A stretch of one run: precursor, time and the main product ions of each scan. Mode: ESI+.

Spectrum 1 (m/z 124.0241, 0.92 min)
83.0608	3
101.0086	24
119.0189	100
124.0246	1

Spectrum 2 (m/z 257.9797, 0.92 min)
62.9823	52
98.9757	3
125.9357	29
126.9440	5
155.0342	8
166.0237	18
178.0229	5
194.0184	100
241.1989	28
247.1039	3
257.9802	52

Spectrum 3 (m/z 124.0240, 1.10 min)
83.0608	3
101.0086	23
119.0189	100

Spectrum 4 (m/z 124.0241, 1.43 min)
83.0609	3
96.0447	2
101.0086	21
119.0190	100
124.0248	2

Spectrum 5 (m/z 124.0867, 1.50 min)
83.0606	3
96.0444	2
101.0086	22
119.0189	100
124.0868	20

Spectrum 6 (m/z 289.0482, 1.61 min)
140.9858	6
158.9966	22
177.0070	9
225.0063	47
243.0172	100
261.0268	8

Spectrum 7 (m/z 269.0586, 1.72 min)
56.9655	5
83.9761	1
174.0222	6
192.0331	3
209.0444	3
220.0640	3
226.1460	3
228.0326	15
246.0432	100
264.0538	18
269.0580	6

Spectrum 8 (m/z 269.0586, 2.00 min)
56.9654	2
83.0217	1
139.0033	1
174.0217	2
192.0332	2
211.2357	1
224.7872	1
226.1455	3
228.0322	14
246.0432	100
264.0537	19
269.0595	7

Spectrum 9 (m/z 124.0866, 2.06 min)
63.9199	1
83.0608	13
101.0086	25
107.0601	2
119.0191	100
119.0298	18
124.0867	92

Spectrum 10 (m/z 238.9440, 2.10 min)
56.9654	6
83.0220	3
89.0601	52
98.9868	91
116.9973	90
118.8803	37
132.0554	3
133.0856	30
135.0075	69
153.0165	4
159.0183	30
161.0512	8
177.0289	35
178.9125	14
179.0178	6
196.9230	100
200.0457	4
214.9334	69
219.9378	7
238.9454	4

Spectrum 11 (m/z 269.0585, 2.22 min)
56.9655	5
83.9761	1
139.0026	1
174.0227	4
192.0325	4
209.8138	1
220.0637	3
226.1458	1
228.0326	12
246.0432	100
264.0537	18
269.0591	7

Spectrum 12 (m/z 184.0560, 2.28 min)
86.0968	4
101.0087	4
101.0198	5
101.9502	11
102.0913	4
118.0349	2
119.0189	11
119.0299	17
119.9604	8
125.0002	2
125.0191	2
137.0294	1
137.0404	4
137.9706	8
143.0298	21
155.9812	1
160.9869	3
161.0401	100
179.0509	10
184.0562	5

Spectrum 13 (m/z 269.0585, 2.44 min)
56.9654	5
83.9762	1
174.0232	3
192.0334	3
209.8079	1
220.0640	1
226.1470	3
228.0328	15
246.0432	100
264.0536	17
269.0589	5

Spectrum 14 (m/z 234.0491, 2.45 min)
69.1020	1
77.9752	1
121.0645	1
137.0593	18
217.0164	7
234.0496	100

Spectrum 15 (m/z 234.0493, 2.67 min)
91.0544	7
109.9286	2
114.1188	2
119.0490	8
121.0647	2
137.0593	100
210.7684	3
217.0159	47
234.0494	54

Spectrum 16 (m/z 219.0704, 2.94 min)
98.9763	2
119.0190	5
133.0341	6
143.0183	5
153.0395	4
156.9672	3
161.0291	10
171.0500	26
173.0556	2
183.0381	2
189.0595	4
195.9964	49
203.1423	4
219.0710	100

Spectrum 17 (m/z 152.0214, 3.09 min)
58.0659	100
59.0737	72
100.0250	25
110.1280	16
137.1028	15

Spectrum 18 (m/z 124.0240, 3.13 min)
83.0609	2
101.0086	24
119.0189	100

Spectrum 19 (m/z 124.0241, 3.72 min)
83.0609	3
101.0086	21
119.0189	100
124.0243	2

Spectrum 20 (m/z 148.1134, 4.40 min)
56.0381	1
60.0814	23
89.0408	17
104.0879	2
148.1135	100

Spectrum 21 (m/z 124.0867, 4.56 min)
83.0607	2
101.0086	25
119.0189	100
124.0869	18

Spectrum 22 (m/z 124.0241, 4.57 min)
83.0609	1
101.0086	22
119.0189	100

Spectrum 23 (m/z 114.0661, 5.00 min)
68.0499	5
73.0474	9
91.0574	18
114.0663	100

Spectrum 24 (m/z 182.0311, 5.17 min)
98.9755	100
99.9794	56
116.9858	95
117.9899	72
123.0914	87
134.9967	59
136.0001	48
159.0618	20
166.9861	24

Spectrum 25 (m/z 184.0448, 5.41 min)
80.0705	3
101.0089	22
101.9501	3
119.0191	100
124.0249	4
137.0294	14
142.0347	33
143.0324	3
160.0457	4
161.0280	9
161.0410	36

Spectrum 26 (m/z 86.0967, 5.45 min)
50.4250	1
57.1474	1
63.8043	2
65.6629	1
69.0706	10
86.0968	100

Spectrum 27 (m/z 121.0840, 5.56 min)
66.0342	4
93.0450	100
94.0736	7
104.0576	67
121.0843	100

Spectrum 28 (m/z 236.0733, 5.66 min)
86.0971	8
102.9071	5
172.0819	27
209.0792	12
213.1107	8
215.9389	5
231.1177	11
236.0736	100

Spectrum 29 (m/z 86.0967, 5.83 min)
53.4509	2
65.5055	2
69.0706	11
86.0968	100

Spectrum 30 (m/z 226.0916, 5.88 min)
111.0070	2
184.0812	4
202.0923	14
212.2066	3
221.0174	3
226.0920	100

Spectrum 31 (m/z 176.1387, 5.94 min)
79.9965	8
118.0864	100

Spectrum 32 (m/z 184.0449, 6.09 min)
101.0087	7
101.0197	5
102.0916	1
118.0347	2
119.0186	30
119.0298	17
125.0193	2
137.0291	2
137.0402	4
142.0347	7
143.0298	22
161.0404	100
179.0513	12

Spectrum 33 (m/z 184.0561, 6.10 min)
101.0086	10
101.0200	4
102.0914	1
118.0349	3
119.0190	26
119.0301	17
125.0194	1
137.0291	3
137.0406	3
142.0345	7
143.0298	20
161.0404	100
179.0512	12
184.0578	6

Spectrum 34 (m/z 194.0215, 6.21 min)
58.0657	12
135.0438	58
149.0598	2
194.0219	100

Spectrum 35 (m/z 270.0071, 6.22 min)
53.0026	4
209.0062	13
227.9967	6
270.0070	100

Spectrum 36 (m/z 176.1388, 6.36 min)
83.9572	4
94.0655	5
118.0861	25
132.0209	100

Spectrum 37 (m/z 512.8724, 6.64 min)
136.9400	100
176.8752	8
178.8731	5
218.9427	19
234.9167	40
316.9197	28
332.8928	5

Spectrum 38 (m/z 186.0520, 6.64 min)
153.0184	22
168.0421	22
186.0525	100

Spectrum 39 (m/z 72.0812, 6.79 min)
53.0393	5
55.0549	92
56.0501	13
57.0579	47
72.0813	100

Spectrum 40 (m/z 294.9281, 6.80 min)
73.0983	3
96.9280	15
99.8766	2
114.8931	6
125.9895	3
136.9400	100
280.0052	3
294.9301	4

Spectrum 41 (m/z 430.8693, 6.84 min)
136.9400	52
158.9636	15
176.8744	30
178.0244	15
178.8733	16
193.9976	100
234.9168	21
333.0584	8

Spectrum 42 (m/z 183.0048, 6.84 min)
84.9118	3
92.0579	7
120.0524	33
123.0437	6
124.0473	37
136.0758	14
136.0865	3
137.0789	100
148.0475	19
160.0448	14
165.1006	3
166.0578	44

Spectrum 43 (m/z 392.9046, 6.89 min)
53.9283	6
56.0187	4
113.9639	5
136.9400	70
179.2010	5
207.2051	26
294.9290	100
392.9063	5

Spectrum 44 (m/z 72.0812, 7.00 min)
53.0393	5
55.0549	99
56.0502	11
57.0580	49
72.0813	100

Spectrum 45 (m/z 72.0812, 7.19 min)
53.0393	6
55.0549	100
56.0502	12
57.0580	46
72.0813	97

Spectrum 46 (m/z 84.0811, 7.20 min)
56.0502	20
67.0547	2
69.0574	2
84.0812	100

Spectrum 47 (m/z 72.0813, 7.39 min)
53.0393	2
55.0549	78
56.0501	10
57.0580	38
72.0813	100

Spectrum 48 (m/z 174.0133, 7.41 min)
73.9457	2
84.9986	1
130.0394	3
174.0136	100

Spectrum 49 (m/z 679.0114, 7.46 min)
104.9925	100
128.9536	1
186.9949	86
268.9977	89
351.0006	13
433.0037	51
515.0068	15

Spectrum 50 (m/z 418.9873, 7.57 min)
90.9771	8
104.9925	100
172.9796	13
186.9950	54
254.9821	25
268.9979	28

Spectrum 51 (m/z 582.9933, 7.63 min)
90.9770	5
104.9925	100
128.9532	2
172.9796	9
186.9950	77
254.9821	22
268.9979	68
336.9847	3
351.0007	4
418.9873	11
433.0041	11
500.9871	2

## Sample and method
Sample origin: Homo sapiens
Acquired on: Q-Exactive HF
Treatment: before mindfulness training (control)
Time: before training
Title: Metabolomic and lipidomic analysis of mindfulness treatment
